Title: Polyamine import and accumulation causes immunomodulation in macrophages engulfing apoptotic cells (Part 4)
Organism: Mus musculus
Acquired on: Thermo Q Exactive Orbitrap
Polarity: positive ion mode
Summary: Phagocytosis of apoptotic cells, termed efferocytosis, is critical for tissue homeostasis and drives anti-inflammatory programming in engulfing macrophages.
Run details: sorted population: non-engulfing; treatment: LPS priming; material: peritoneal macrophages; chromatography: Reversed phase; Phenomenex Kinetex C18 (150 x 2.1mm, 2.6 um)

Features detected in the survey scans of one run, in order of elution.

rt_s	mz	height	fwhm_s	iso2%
50	94.066	1.6e5	71	-
50	173.985	1.6e5	7	-
50	87.056	1.6e5	61	-
50	211.940	1.3e5	10	-
50	186.008	8.4e4	12	-
50	148.043	7.8e4	2	-
50	173.980	7.5e4	10	-
50	176.991	7.5e4	18	-
50	215.016	7.4e4	2	-
50	138.995	7.3e4	51	-
50	145.097	7.1e4	52	-
50	143.154	6.8e4	35	-
50	85.051	6.1e4	29	-
50	175.108	5.3e4	3	-
50	211.169	5.3e4	40	-
50	136.035	5.1e4	7	-
50	134.081	4.8e4	3	-
50	159.076	4.4e4	3	-
50	344.856	4.3e4	6	-
51	223.963	1.9e5	11	-
51	252.943	8.6e4	19	-
51	106.521	7.4e4	6	-
51	153.077	5.1e4	3	-
51	239.935	4.6e4	3	-
51	177.957	2.6e5	14	-
51	118.123	5.3e4	15	-
51	116.986	4.7e4	5	-
52	130.050	4.3e5	5	-
52	139.050	2.8e5	2	-
52	133.968	2.6e5	16	-
52	121.040	1.9e5	2	-
52	155.993	1.3e5	6	-
52	170.981	1.2e5	9	-
52	170.961	1.2e5	20	-
52	132.984	8.7e4	14	-
52	111.044	6.5e4	59	-
52	186.971	6.5e4	12	-
52	74.099	5.8e4	2	-
52	190.987	2.2e5	12	-
52	176.952	1.1e5	20	-
52	268.103	7.2e4	2	-
52	175.942	6.1e4	10	-
52	167.982	4.1e4	3	-
53	110.522	3.5e5	3	-
53	183.989	1.4e5	21	-
53	115.039	7.8e4	17	-
53	133.927	7.2e4	19	-
53	114.972	7.2e4	17	-
53	159.102	6.1e4	11	-
53	228.898	6.0e4	10	-
53	141.959	1.2e6	21	-
53	128.951	6.9e5	15	-
53	149.940	3.4e5	12	-
53	131.930	2.4e5	18	-
53	97.515	2.3e5	18	-
53	111.985	1.3e5	15	-
53	86.026	1.0e5	3	-
53	182.081	8.6e4	7	-
53	137.987	8.4e4	33	-
53	117.955	7.1e4	18	-
53	175.954	5.8e4	12	-
53	178.949	4.9e4	10	-
53	173.956	4.5e4	8	-
53	146.961	1.8e5	13	-
53	151.937	9.9e4	13	-
53	135.965	7.7e4	16	-
53	141.055	5.0e4	14	-
53	173.977	4.3e4	2	-
54	169.977	6.2e5	17	-
54	99.014	2.2e5	6	-
54	145.061	1.2e5	60	-
54	77.999	9.7e4	22	-
54	185.153	7.6e4	59	-
54	142.991	6.5e4	9	-
54	114.965	5.5e4	14	-
54	154.086	5.4e4	18	-
54	157.974	5.1e4	15	-
54	114.967	5.1e4	8	-
54	128.071	4.6e5	65	-
54	127.075	1.9e5	68	-
54	111.969	1.4e5	22	-
54	139.963	7.7e4	16	-
54	197.153	6.8e4	59	-
54	190.967	4.9e4	6	-
54	72.938	4.3e4	9	-
54	96.961	4.2e4	4	-
54	228.978	6.7e4	18	-
55	131.974	8.7e5	21	-
55	81.521	6.8e5	9	-
55	70.066	6.2e5	71	-
55	110.522	3.3e5	8	-
55	168.013	2.1e5	13	-
55	174.957	2.0e5	25	-
55	152.995	1.4e5	50	-
55	238.927	1.1e5	13	-
55	151.979	6.7e4	18	-
55	102.128	5.9e4	20	-
55	131.070	4.7e4	25	-
55	187.132	4.6e4	7	-
55	137.082	4.5e4	3	-
